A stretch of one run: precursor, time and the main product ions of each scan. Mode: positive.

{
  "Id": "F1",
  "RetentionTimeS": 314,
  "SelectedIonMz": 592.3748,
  "mz_array": [87.0426,135.1090,178.1219,188.1037,211.1352,227.1329,248.0639,311.1274,312.1273,369.2238,387.2372,398.2177,415.2404,417.2334],
  "intensity_array": [33,27,35,29,26,55,26,97,29,46,100,28,26,26]
}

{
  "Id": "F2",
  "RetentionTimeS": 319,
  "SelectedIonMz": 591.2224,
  "mz_array": [137.0605,147.0824,151.0738,175.0744,189.0907,191.1123,201.0929,203.1111,205.0491,247.0617,291.1467,311.1255,327.1604,591.2210],
  "intensity_array": [31,9,10,20,21,10,16,43,32,100,11,25,60,43]
}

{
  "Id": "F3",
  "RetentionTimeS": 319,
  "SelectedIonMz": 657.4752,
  "mz_array": [117.0908,153.0874,175.1330,181.9673,191.1024,233.1764,291.2209,292.2193,353.2180,393.3063,394.3177,401.2052,407.3025,657.4682],
  "intensity_array": [82,24,100,19,20,75,34,21,21,27,28,19,20,65]
}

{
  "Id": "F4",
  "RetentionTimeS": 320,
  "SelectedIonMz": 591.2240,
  "mz_array": [137.0601,138.0639,151.0743,160.0840,189.0905,201.0517,203.1049,205.0482,221.1109,247.0612,248.0679,289.1413,291.1283,327.1613],
  "intensity_array": [34,25,12,11,17,15,22,20,12,100,12,16,12,19]
}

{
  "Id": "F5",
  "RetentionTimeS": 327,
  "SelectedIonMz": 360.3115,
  "mz_array": [107.0876,111.1169,115.0739,132.0975,187.0432,188.1147,193.1191,211.9241,227.1325,255.2297,266.1487,345.2636,355.1766,360.3137],
  "intensity_array": [10,12,12,19,8,4,9,7,11,23,5,9,10,100]
}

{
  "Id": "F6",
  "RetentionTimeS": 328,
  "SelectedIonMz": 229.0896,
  "mz_array": [105.0278,151.0396],
  "intensity_array": [21,100]
}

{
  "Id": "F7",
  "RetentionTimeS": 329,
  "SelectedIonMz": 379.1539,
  "mz_array": [105.0637,111.0841,125.0964,195.0574,204.0210,205.0229,250.1566,314.0488,315.0934,319.2277,332.2337,359.2281,360.2799,379.1586],
  "intensity_array": [12,9,9,9,11,8,15,13,8,9,8,9,9,100]
}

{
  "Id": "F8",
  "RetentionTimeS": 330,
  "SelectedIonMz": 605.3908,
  "mz_array": [101.0651,117.0947,193.0972,209.1565,249.1806,265.1696,275.1368,343.2158,357.2318,427.3321,482.2964,504.9733,589.1018,605.3900],
  "intensity_array": [8,6,5,5,6,6,5,5,5,8,5,6,5,100]
}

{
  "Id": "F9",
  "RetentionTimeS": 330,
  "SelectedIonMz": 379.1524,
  "mz_array": [119.0553,165.1257,177.1243,184.0771,249.1459,251.1232,277.0132,291.9444,302.2630,325.1414,346.8698,374.7472,377.2509,379.1557],
  "intensity_array": [8,7,8,7,6,5,7,3,10,9,3,6,4,100]
}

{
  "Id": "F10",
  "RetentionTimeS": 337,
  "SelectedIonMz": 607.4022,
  "mz_array": [123.0465,181.0856,195.1399,225.1084,266.1643,331.1305,369.2017,373.1802,422.2135,437.2255,465.2310,604.4601,605.3859,607.4030],
  "intensity_array": [5,3,3,4,4,3,3,4,4,6,4,3,4,100]
}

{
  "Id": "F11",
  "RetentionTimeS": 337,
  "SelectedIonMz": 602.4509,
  "mz_array": [101.0596,133.0820,149.0926,171.1812,177.1153,227.1297,283.1513,309.1901,325.3032,399.2368,461.2151,529.3737,585.4113,602.4479],
  "intensity_array": [9,8,10,7,11,13,7,11,7,9,7,7,28,100]
}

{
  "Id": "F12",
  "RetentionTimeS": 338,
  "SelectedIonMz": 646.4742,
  "mz_array": [93.0677,123.0410,124.0889,178.1010,228.1297,255.1803,259.2278,277.2110,319.1923,398.2391,413.2677,545.3780,644.4433,646.4702],
  "intensity_array": [25,22,25,23,24,19,26,19,26,22,24,21,36,100]
}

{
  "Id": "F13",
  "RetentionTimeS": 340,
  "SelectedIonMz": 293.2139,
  "mz_array": [95.0511,96.0541,151.1136,167.1052,183.1133,191.1404,219.1737,242.0816,249.2266,267.1030,275.1973,277.0099,293.2138],
  "intensity_array": [14,12,18,8,6,9,11,4,6,10,7,10,100]
}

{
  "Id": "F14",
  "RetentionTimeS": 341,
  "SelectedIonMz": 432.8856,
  "mz_array": [98.9828,116.9945,208.9545,210.9539,270.1123,280.0361,320.9177,322.9076,369.1950,385.1498,385.1693,405.1680,430.8828,432.8839],
  "intensity_array": [74,32,37,56,26,28,100,41,25,28,27,37,24,43]
}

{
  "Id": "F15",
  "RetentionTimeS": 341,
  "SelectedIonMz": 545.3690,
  "mz_array": [143.1082,157.1219,175.1336,213.1129,272.2195,275.1391,278.1476,305.1551,375.2708,415.2814,447.2653,487.3269,543.3260,545.3633],
  "intensity_array": [5,5,5,5,4,5,6,4,4,5,7,4,9,100]
}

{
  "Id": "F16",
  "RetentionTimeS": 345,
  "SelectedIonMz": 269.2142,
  "mz_array": [111.0801,113.0972,125.0944,137.1343,155.1058,163.0027,205.1905,213.1165,215.0789,215.1790,223.1428,224.2038,233.1929,251.1998],
  "intensity_array": [7,13,17,7,29,12,14,8,10,6,9,11,10,100]
}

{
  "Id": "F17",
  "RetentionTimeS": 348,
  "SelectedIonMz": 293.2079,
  "mz_array": [119.0856,131.0865,177.1593,246.2198,254.1502,275.2013,291.1881,293.2050],
  "intensity_array": [12,17,11,14,16,27,30,100]
}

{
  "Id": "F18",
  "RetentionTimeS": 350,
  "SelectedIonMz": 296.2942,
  "mz_array": [97.0682,169.1614,171.1204,213.0849,257.2452,259.2084,277.2206,278.2581,279.2403,285.0744,294.2238],
  "intensity_array": [100,85,67,68,93,41,45,74,62,60,60]
}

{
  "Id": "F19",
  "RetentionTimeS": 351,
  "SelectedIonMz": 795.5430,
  "mz_array": [109.0643,136.1181,226.0380,313.1720,333.1543,399.1805,421.3503,539.3817,587.3565,656.3408,777.5060,791.5637,793.5269,795.5466],
  "intensity_array": [3,3,3,3,3,3,3,3,3,3,3,4,3,100]
}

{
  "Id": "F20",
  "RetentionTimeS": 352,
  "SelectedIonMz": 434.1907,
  "mz_array": [225.1614,243.1619,258.1404,287.1951,288.1907,297.2466,313.2028,331.2189,393.1685,394.1602,395.1699,398.3179,411.1725,429.1789],
  "intensity_array": [22,61,18,48,19,25,21,44,41,24,19,18,100,17]
}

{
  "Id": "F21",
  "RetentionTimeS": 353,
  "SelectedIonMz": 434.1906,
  "mz_array": [107.0694,184.0823,241.1456,242.1010,243.1660,259.1791,297.2420,331.2107,333.2056,349.2265,393.1621,411.1714,412.1747,429.1847],
  "intensity_array": [17,18,57,16,19,19,27,22,19,21,30,100,17,25]
}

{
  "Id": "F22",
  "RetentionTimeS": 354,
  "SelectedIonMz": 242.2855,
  "mz_array": [127.1120,143.0014,169.0824,218.0160,225.1444],
  "intensity_array": [70,34,23,100,57]
}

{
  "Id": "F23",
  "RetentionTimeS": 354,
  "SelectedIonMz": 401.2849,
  "mz_array": [109.1037,296.2964,297.2991,298.2974,331.2046,339.1260,399.1837,399.3558,401.2890],
  "intensity_array": [4,100,28,3,2,2,12,10,67]
}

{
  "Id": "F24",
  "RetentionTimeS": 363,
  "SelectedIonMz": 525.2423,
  "mz_array": [89.0621,170.1100,184.0735,195.0852,233.0675,251.0853,287.1857,331.2126,375.2419,385.2935,445.2920,522.3557,523.3540,525.2406],
  "intensity_array": [12,13,25,12,15,17,15,18,15,22,45,43,14,100]
}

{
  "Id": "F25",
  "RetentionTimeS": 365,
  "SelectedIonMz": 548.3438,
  "mz_array": [88.0511,89.0610,106.0519,109.0638,124.0832,133.0841,239.1821,283.1763,284.1725,407.3388,451.3678,468.3914,469.3893,545.3453],
  "intensity_array": [7,9,8,8,8,16,7,11,8,15,49,100,78,13]
}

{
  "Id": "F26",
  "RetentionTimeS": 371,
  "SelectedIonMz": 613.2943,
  "mz_array": [133.0856,233.0679,277.0998,294.1732,315.1530,317.2091,321.2381,331.2133,419.2615,445.2894,517.3757,533.3380,534.3510,613.2927],
  "intensity_array": [23,9,10,6,13,7,12,13,6,10,30,25,9,100]
}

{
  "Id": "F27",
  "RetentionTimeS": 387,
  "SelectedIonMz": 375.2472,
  "mz_array": [189.0758,218.1039,247.0537,315.2229,321.1806,356.2530,358.2254,375.2517],
  "intensity_array": [8,4,6,8,4,7,6,100]
}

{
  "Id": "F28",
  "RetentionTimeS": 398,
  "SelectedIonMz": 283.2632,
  "mz_array": [181.1582,188.1362,233.2146,240.2701,266.0627,283.2664],
  "intensity_array": [17,18,13,16,5,100]
}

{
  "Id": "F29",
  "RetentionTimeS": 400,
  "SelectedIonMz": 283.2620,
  "mz_array": [95.0852,213.1855,235.2426,247.2456,267.7270],
  "intensity_array": [87,100,38,91,18]
}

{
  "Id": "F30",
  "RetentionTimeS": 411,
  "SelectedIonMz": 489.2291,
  "mz_array": [91.0555,101.0632,105.0734,106.0724,133.0884,189.1065,217.1413,249.1153,255.2258,283.2680,333.1912,369.1781,487.3617,489.2227],
  "intensity_array": [11,22,38,35,12,16,10,20,11,14,14,17,100,48]
}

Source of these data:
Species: Homo sapiens
Acquired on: maXis
Preparation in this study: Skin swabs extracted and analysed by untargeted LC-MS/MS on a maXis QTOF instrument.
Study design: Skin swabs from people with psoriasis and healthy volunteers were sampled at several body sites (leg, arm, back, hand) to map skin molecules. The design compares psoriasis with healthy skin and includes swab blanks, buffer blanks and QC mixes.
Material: skin swab
Clinical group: healthy
Data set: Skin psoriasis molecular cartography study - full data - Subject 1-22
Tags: Skin, Psoriasis
